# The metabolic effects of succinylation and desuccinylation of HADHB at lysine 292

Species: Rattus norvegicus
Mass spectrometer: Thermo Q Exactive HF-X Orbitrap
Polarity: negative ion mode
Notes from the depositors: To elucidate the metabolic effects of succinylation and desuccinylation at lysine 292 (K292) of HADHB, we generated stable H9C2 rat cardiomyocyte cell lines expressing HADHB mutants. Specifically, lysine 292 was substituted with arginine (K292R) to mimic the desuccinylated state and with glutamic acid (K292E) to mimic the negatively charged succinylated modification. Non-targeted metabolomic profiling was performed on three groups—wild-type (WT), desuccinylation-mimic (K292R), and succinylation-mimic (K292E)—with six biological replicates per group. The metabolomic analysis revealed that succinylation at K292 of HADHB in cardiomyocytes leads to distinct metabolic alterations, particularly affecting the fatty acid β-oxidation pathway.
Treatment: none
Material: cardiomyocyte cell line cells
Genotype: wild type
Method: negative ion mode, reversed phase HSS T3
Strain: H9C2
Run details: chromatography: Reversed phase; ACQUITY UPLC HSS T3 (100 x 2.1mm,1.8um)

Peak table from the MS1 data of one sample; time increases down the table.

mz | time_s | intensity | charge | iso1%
397.729 | 52 | 2.5e6 | - | -
642.580 | 52 | 2.3e6 | - | -
456.686 | 52 | 2.3e6 | - | -
498.640 | 52 | 2.1e6 | - | -
118.963 | 52 | 1.8e6 | - | -
296.886 | 52 | 1.7e6 | - | -
370.750 | 52 | 1.7e6 | - | -
456.654 | 52 | 1.5e6 | - | -
241.922 | 52 | 1.3e6 | - | -
466.724 | 53 | 5.9e6 | - | -
408.762 | 53 | 5.5e6 | - | -
406.764 | 53 | 4.4e6 | - | -
602.598 | 53 | 2.7e6 | - | -
398.726 | 53 | 2.6e6 | - | -
462.642 | 53 | 2.6e6 | - | -
458.650 | 53 | 2.5e6 | - | -
620.545 | 53 | 2.5e6 | - | -
428.707 | 53 | 2.5e6 | - | -
493.653 | 53 | 2.3e6 | - | -
414.783 | 53 | 2.2e6 | - | -
644.578 | 53 | 2.2e6 | - | -
513.649 | 53 | 2.2e6 | - | -
472.742 | 53 | 2.1e6 | - | -
508.668 | 53 | 2.1e6 | - | -
792.425 | 53 | 2.0e6 | - | -
516.605 | 53 | 2.0e6 | - | -
427.707 | 53 | 1.9e6 | - | -
156.932 | 53 | 1.7e6 | - | -
584.632 | 54 | 4.8e6 | - | -
506.672 | 54 | 3.0e6 | - | -
410.763 | 54 | 2.9e6 | - | -
380.738 | 54 | 1.7e6 | - | -
352.805 | 55 | 6.3e6 | - | -
466.718 | 55 | 4.8e6 | - | -
506.623 | 55 | 2.3e6 | - | -
514.650 | 55 | 2.2e6 | - | -
170.940 | 55 | 1.6e6 | - | -
526.884 | 55 | 1.2e6 | - | -
610.674 | 55 | 1.5e6 | - | -
178.924 | 55 | 1.3e6 | - | -
192.988 | 56 | 1.9e6 | - | -
299.880 | 56 | 1.4e6 | - | -
530.880 | 56 | 1.4e6 | - | -
357.839 | 56 | 1.4e6 | - | -
338.937 | 57 | 7.2e6 | - | -
340.935 | 57 | 4.4e6 | - | -
200.972 | 57 | 4.3e6 | - | -
396.894 | 57 | 4.2e6 | - | -
178.006 | 57 | 3.6e6 | - | -
161.993 | 57 | 3.3e6 | - | -
398.892 | 57 | 2.6e6 | - | -
103.039 | 58 | 7.2e6 | - | -
255.232 | 58 | 6.3e6 | - | -
181.071 | 58 | 5.2e6 | - | -
161.044 | 58 | 5.0e6 | - | -
242.079 | 58 | 4.9e6 | - | -
174.029 | 58 | 4.8e6 | - | -
131.982 | 58 | 3.6e6 | - | -
203.020 | 58 | 3.2e6 | - | -
171.102 | 58 | 2.6e6 | - | -
171.138 | 58 | 2.2e6 | - | -
150.001 | 58 | 8.0e5 | - | -
168.042 | 58 | 6.7e6 | - | -
79.956 | 58 | 5.0e6 | - | -
174.087 | 58 | 4.2e6 | - | -
126.002 | 58 | 3.6e6 | - | -
131.082 | 58 | 3.3e6 | - | -
140.011 | 58 | 3.1e6 | - | -
298.050 | 58 | 2.9e6 | - | -
183.962 | 58 | 2.8e6 | - | -
214.047 | 58 | 2.7e6 | - | -
154.027 | 58 | 2.2e6 | - | -
128.040 | 58 | 1.5e6 | - | -
532.921 | 58 | 1.5e6 | - | -
130.050 | 58 | 1.5e6 | - | -
292.072 | 58 | 1.5e6 | - | -
377.084 | 58 | 1.4e6 | - | -
415.007 | 59 | 6.8e6 | - | -
217.049 | 59 | 6.6e6 | - | -
158.846 | 59 | 6.2e6 | - | -
243.965 | 59 | 3.6e6 | - | -
258.057 | 59 | 2.8e6 | - | -
280.035 | 59 | 2.7e6 | - | -
472.966 | 59 | 2.7e6 | - | -
474.964 | 59 | 2.5e6 | - | -
219.045 | 59 | 2.2e6 | - | -
417.006 | 59 | 2.1e6 | - | -
161.841 | 59 | 2.0e6 | - | -
157.026 | 59 | 1.6e6 | - | -
480.112 | 59 | 1.4e6 | - | -
218.103 | 60 | 4.9e6 | - | -
266.004 | 60 | 4.2e6 | - | -
244.022 | 60 | 3.2e6 | - | -
390.757 | 60 | 3.0e6 | - | -
166.038 | 60 | 2.7e6 | - | -
477.009 | 60 | 2.6e6 | - | -
157.035 | 60 | 2.2e6 | - | -
187.018 | 60 | 2.1e6 | - | -
287.985 | 60 | 1.9e6 | - | -
201.801 | 60 | 1.6e6 | - | -
442.674 | 60 | 1.4e6 | - | -
156.931 | 60 | 1.2e6 | - | -
199.804 | 61 | 7.1e6 | - | -
334.841 | 61 | 5.9e6 | - | -
250.859 | 61 | 4.1e6 | - | -
136.917 | 61 | 4.0e6 | - | -
96.961 | 61 | 3.7e6 | - | -
392.800 | 61 | 3.7e6 | - | -
199.019 | 61 | 2.3e6 | - | -
216.881 | 61 | 2.3e6 | - | -
153.868 | 61 | 2.3e6 | - | -
450.759 | 61 | 2.1e6 | - | -
172.898 | 61 | 1.9e6 | - | -
256.876 | 61 | 1.8e6 | - | -
350.787 | 61 | 1.7e6 | - | -
252.856 | 61 | 1.6e6 | - | -
342.732 | 61 | 1.4e6 | - | -
404.732 | 61 | 1.4e6 | - | -
388.712 | 61 | 1.3e6 | - | -
138.914 | 61 | 1.2e6 | - | -
106.980 | 61 | 1.2e6 | - | -
212.839 | 61 | 6.6e6 | - | -
332.798 | 61 | 5.6e6 | - | -
274.839 | 61 | 5.4e6 | - | -
170.901 | 61 | 4.8e6 | - | -
185.021 | 61 | 4.5e6 | - | -
248.863 | 61 | 4.3e6 | - | -
390.802 | 61 | 3.7e6 | - | -
386.761 | 61 | 3.3e6 | - | -
170.940 | 61 | 2.6e6 | - | -
288.816 | 61 | 2.5e6 | - | -
286.819 | 61 | 2.2e6 | - | -
155.865 | 61 | 1.8e6 | - | -
288.903 | 61 | 1.7e6 | - | -
226.901 | 61 | 1.6e6 | - | -
174.839 | 61 | 1.6e6 | - | -
172.841 | 61 | 1.5e6 | - | -
228.861 | 61 | 1.5e6 | - | -
166.860 | 61 | 1.4e6 | - | -
408.774 | 61 | 1.2e6 | - | -
472.739 | 61 | 1.1e6 | - | -
245.043 | 61 | 1.1e6 | - | -
230.858 | 61 | 1.1e6 | - | -
111.988 | 61 | 1.0e6 | - | -
290.813 | 61 | 9.1e5 | - | -
78.956 | 62 | 2.3e6 | - | -
148.958 | 62 | 1.9e6 | - | -
282.777 | 62 | 1.5e6 | - | -
468.699 | 62 | 1.4e6 | - | -
348.772 | 62 | 1.4e6 | - | -
228.899 | 62 | 1.1e6 | - | -
354.827 | 62 | 1.0e6 | - | -
448.715 | 62 | 1.0e6 | - | -
146.961 | 63 | 4.9e6 | - | -
208.961 | 63 | 3.8e6 | - | -
444.672 | 63 | 1.2e6 | - | -
346.860 | 63 | 1.1e6 | - | -
197.022 | 64 | 6.8e6 | - | -
230.943 | 64 | 3.6e6 | - | -
452.757 | 64 | 1.3e6 | - | -
310.864 | 64 | 1.3e6 | - | -
112.895 | 64 | 1.1e6 | - | -
162.040 | 64 | 9.7e5 | - | -
344.816 | 64 | 8.6e5 | - | -
128.977 | 64 | 1.1e6 | - | -
112.988 | 64 | 9.8e5 | - | -
290.861 | 64 | 9.4e5 | - | -
348.858 | 64 | 9.2e5 | - | -
152.047 | 65 | 1.4e6 | - | -
406.776 | 65 | 1.1e6 | - | -
146.081 | 65 | 1.1e6 | - | -
124.990 | 65 | 1.1e6 | - | -
78.918 | 66 | 9.3e5 | - | -
281.054 | 67 | 6.1e6 | - | -
276.883 | 67 | 4.5e6 | - | -
452.803 | 67 | 2.9e6 | - | -
136.891 | 67 | 2.2e6 | - | -
252.904 | 67 | 2.1e6 | - | -
283.051 | 67 | 2.0e6 | - | -
246.021 | 67 | 6.8e6 | - | -
249.039 | 67 | 6.6e6 | - | -
456.845 | 67 | 6.0e6 | - | -
187.039 | 67 | 4.6e6 | - | -
156.990 | 67 | 3.7e6 | - | -
192.033 | 67 | 2.9e6 | - | -
252.490 | 67 | 2.1e6 | - | -
241.011 | 67 | 1.8e6 | - | -
80.962 | 67 | 1.6e6 | - | -
168.990 | 68 | 5.8e6 | - | -
126.997 | 68 | 5.3e6 | - | -
253.092 | 68 | 5.3e6 | - | -
184.019 | 68 | 4.8e6 | - | -
186.017 | 68 | 4.6e6 | - | -
292.922 | 68 | 4.5e6 | - | -
308.099 | 68 | 3.8e6 | - | -
166.017 | 69 | 5.2e6 | - | -
448.016 | 69 | 5.2e6 | - | -
111.008 | 69 | 4.9e6 | - | -
265.032 | 69 | 4.9e6 | - | -
442.015 | 69 | 4.0e6 | - | -
129.032 | 69 | 3.5e6 | - | -
412.881 | 69 | 2.8e6 | - | -
355.054 | 70 | 6.3e6 | - | -
303.082 | 70 | 6.1e6 | - | -
114.932 | 70 | 5.6e6 | - | -
481.160 | 70 | 5.5e6 | - | -
145.013 | 70 | 5.4e6 | - | -
167.020 | 70 | 5.3e6 | - | -
320.064 | 70 | 5.0e6 | - | -
245.114 | 70 | 5.0e6 | - | -
231.134 | 70 | 4.6e6 | - | -
206.049 | 70 | 4.1e6 | - | -
147.029 | 70 | 3.8e6 | - | -
782.062 | 70 | 3.0e6 | - | -
154.917 | 70 | 2.8e6 | - | -
218.066 | 70 | 2.8e6 | - | -
224.078 | 70 | 5.9e6 | - | -
260.024 | 70 | 5.8e6 | - | -
166.008 | 70 | 5.1e6 | - | -
257.077 | 70 | 5.0e6 | - | -
166.050 | 70 | 4.9e6 | - | -
300.025 | 70 | 4.7e6 | - | -
200.056 | 70 | 4.2e6 | - | -
208.028 | 70 | 3.5e6 | - | -
238.025 | 71 | 6.6e6 | - | -
132.091 | 71 | 3.7e6 | - | -
376.065 | 72 | 6.1e6 | - | -
96.977 | 72 | 4.1e6 | - | -
166.063 | 72 | 3.5e6 | - | -
187.990 | 72 | 2.9e6 | - | -
206.019 | 72 | 2.7e6 | - | -
259.129 | 73 | 4.4e6 | - | -
212.886 | 73 | 4.1e6 | - | -
383.115 | 73 | 4.1e6 | - | -
89.033 | 73 | 3.7e6 | - | -
136.124 | 73 | 3.4e6 | - | -
332.844 | 73 | 3.3e6 | - | -
357.048 | 73 | 3.0e6 | - | -
394.844 | 73 | 2.6e6 | - | -
160.060 | 73 | 2.5e6 | - | -
96.921 | 73 | 2.4e6 | - | -
334.842 | 73 | 1.6e6 | - | -
152.883 | 73 | 1.4e6 | - | -
162.838 | 73 | 3.5e6 | - | -
221.066 | 73 | 2.7e6 | - | -
188.055 | 73 | 2.3e6 | - | -
102.055 | 73 | 2.3e6 | - | -
104.034 | 73 | 2.3e6 | - | -
272.842 | 73 | 2.2e6 | - | -
195.089 | 73 | 1.4e6 | - | -
305.046 | 74 | 6.2e6 | - | -
115.003 | 74 | 5.8e6 | - | -
201.124 | 74 | 5.3e6 | - | -
283.163 | 74 | 5.3e6 | - | -
131.083 | 74 | 4.6e6 | - | -
160.841 | 74 | 3.4e6 | - | -
145.061 | 74 | 2.3e6 | - | -
202.107 | 74 | 2.1e6 | - | -
84.008 | 74 | 1.0e6 | - | -
242.100 | 75 | 4.5e6 | - | -
292.141 | 75 | 4.2e6 | - | -
190.042 | 75 | 2.5e6 | - | -
214.884 | 75 | 2.2e6 | - | -
365.049 | 76 | 6.3e6 | - | -
586.142 | 76 | 3.2e6 | - | -
387.031 | 76 | 1.7e6 | - | -
146.982 | 76 | 5.1e6 | - | -
201.037 | 76 | 4.4e6 | - | -
130.050 | 76 | 3.1e6 | - | -
148.979 | 76 | 1.9e6 | - | -
254.079 | 76 | 1.3e6 | - | -
171.026 | 77 | 4.9e6 | - | -
208.982 | 77 | 4.0e6 | - | -
117.074 | 77 | 1.9e6 | - | -
566.047 | 77 | 1.4e6 | - | -
197.021 | 77 | 1.3e6 | - | -
613.143 | 78 | 2.7e6 | - | -
579.024 | 78 | 2.3e6 | - | -
390.115 | 78 | 1.1e6 | - | -
238.025 | 79 | 3.0e6 | - | -
300.025 | 79 | 2.3e6 | - | -
218.067 | 79 | 1.6e6 | - | -
142.050 | 79 | 1.4e6 | - | -
478.037 | 79 | 1.2e6 | - | -
214.048 | 79 | 9.0e5 | - | -
157.050 | 79 | 7.9e5 | - | -
151.025 | 79 | 5.0e6 | - | -
303.082 | 79 | 4.6e6 | - | -
289.009 | 79 | 3.5e6 | - | -
500.018 | 79 | 3.0e6 | - | -
247.039 | 79 | 2.3e6 | - | -
352.064 | 79 | 2.1e6 | - | -
663.154 | 79 | 2.0e6 | - | -
111.007 | 79 | 1.2e6 | - | -
418.091 | 80 | 6.7e6 | - | -
374.157 | 80 | 6.2e6 | - | -
340.041 | 80 | 5.7e6 | - | -
402.040 | 80 | 5.0e6 | - | -
246.017 | 80 | 4.8e6 | - | -
250.047 | 80 | 4.7e6 | - | -
130.097 | 80 | 3.7e6 | - | -
110.023 | 80 | 3.7e6 | - | -
565.173 | 80 | 2.7e6 | - | -
458.047 | 80 | 2.4e6 | - | -
438.017 | 80 | 2.3e6 | - | -
435.158 | 80 | 1.9e6 | - | -
140.070 | 80 | 1.9e6 | - | -
131.083 | 80 | 1.8e6 | - | -
398.000 | 80 | 1.6e6 | - | -
480.028 | 80 | 1.5e6 | - | -
251.102 | 80 | 1.5e6 | - | -
418.029 | 80 | 1.3e6 | - | -
115.058 | 80 | 1.3e6 | - | -
86.024 | 80 | 1.2e6 | - | -
125.023 | 80 | 1.0e6 | - | -
120.011 | 80 | 8.9e5 | - | -
376.067 | 81 | 5.4e6 | - | -
187.108 | 81 | 3.3e6 | - | -
96.977 | 81 | 1.9e6 | - | -
457.114 | 81 | 1.9e6 | - | -
364.085 | 81 | 1.2e6 | - | -
106.040 | 81 | 1.1e6 | - | -
172.105 | 81 | 8.8e5 | - | -
215.139 | 82 | 3.0e6 | - | -
226.005 | 82 | 2.5e6 | - | -
211.996 | 82 | 1.4e6 | - | -
88.042 | 82 | 9.7e5 | - | -
271.999 | 82 | 7.0e6 | - | -
224.108 | 82 | 4.5e6 | - | -
130.032 | 82 | 3.3e6 | - | -
233.978 | 82 | 2.0e6 | - | -
219.134 | 82 | 1.7e6 | - | -
195.089 | 82 | 1.6e6 | - | -
219.106 | 82 | 1.3e6 | - | -
251.078 | 82 | 1.2e6 | - | -
228.002 | 82 | 9.2e5 | - | -
170.901 | 82 | 5.8e5 | - | -
212.089 | 83 | 6.3e6 | - | -
231.981 | 83 | 5.1e6 | - | -
293.983 | 83 | 3.6e6 | - | -
125.035 | 83 | 3.3e6 | - | -
144.065 | 83 | 3.3e6 | - | -
209.999 | 83 | 3.0e6 | - | -
157.076 | 83 | 2.3e6 | - | -
137.034 | 83 | 1.3e6 | - | -
332.050 | 83 | 9.2e5 | - | -
250.144 | 83 | 6.2e5 | - | -
309.109 | 84 | 1.5e6 | - | -
435.142 | 84 | 1.3e6 | - | -
424.976 | 84 | 1.2e6 | - | -
404.226 | 84 | 1.1e6 | - | -
351.940 | 84 | 1.1e6 | - | -
218.034 | 84 | 6.9e5 | - | -
182.045 | 85 | 3.6e6 | - | -
192.033 | 85 | 2.8e6 | - | -
89.017 | 85 | 1.4e6 | - | -
434.863 | 85 | 1.1e6 | - | -
150.886 | 85 | 8.7e5 | - | -
397.182 | 85 | 6.8e6 | 1 | 16
441.118 | 85 | 6.6e6 | 1 | 20
129.018 | 85 | 2.4e6 | - | -
127.003 | 85 | 1.1e6 | - | -
209.059 | 85 | 9.5e5 | - | -
481.977 | 85 | 7.9e5 | - | -
138.055 | 85 | 5.5e5 | - | -
160.043 | 86 | 8.5e5 | - | -
97.973 | 86 | 6.9e5 | - | -
252.905 | 87 | 1.0e6 | - | -
223.019 | 88 | 2.6e6 | - | -
256.026 | 88 | 2.0e6 | - | -
272.842 | 88 | 1.1e6 | - | -
236.931 | 88 | 9.7e5 | - | -
252.490 | 88 | 7.2e5 | - | -
283.068 | 88 | 1.4e6 | - | -
401.111 | 88 | 1.2e6 | - | -
298.931 | 88 | 9.9e5 | - | -
89.031 | 89 | 1.3e6 | - | -
203.049 | 89 | 9.7e5 | - | -
118.968 | 90 | 3.5e6 | - | -
87.044 | 90 | 3.5e6 | - | -
197.042 | 90 | 2.6e6 | - | -
147.065 | 90 | 2.6e6 | - | -
422.024 | 90 | 1.8e6 | - | -
234.999 | 90 | 1.7e6 | - | -
282.957 | 90 | 1.4e6 | - | -
446.067 | 90 | 1.3e6 | - | -
423.094 | 90 | 1.0e6 | - | -
244.985 | 90 | 9.9e5 | - | -
376.118 | 91 | 3.1e6 | - | -
75.518 | 91 | 2.0e6 | - | -
172.998 | 91 | 2.0e6 | - | -
485.092 | 91 | 1.8e6 | - | -
260.975 | 91 | 1.6e6 | - | -
81.529 | 91 | 1.3e6 | - | -
303.036 | 91 | 1.2e6 | - | -
266.071 | 91 | 1.1e6 | - | -
75.515 | 91 | 3.0e6 | - | -
370.137 | 91 | 2.0e6 | - | -
408.114 | 91 | 2.0e6 | - | -
463.113 | 91 | 1.8e6 | - | -
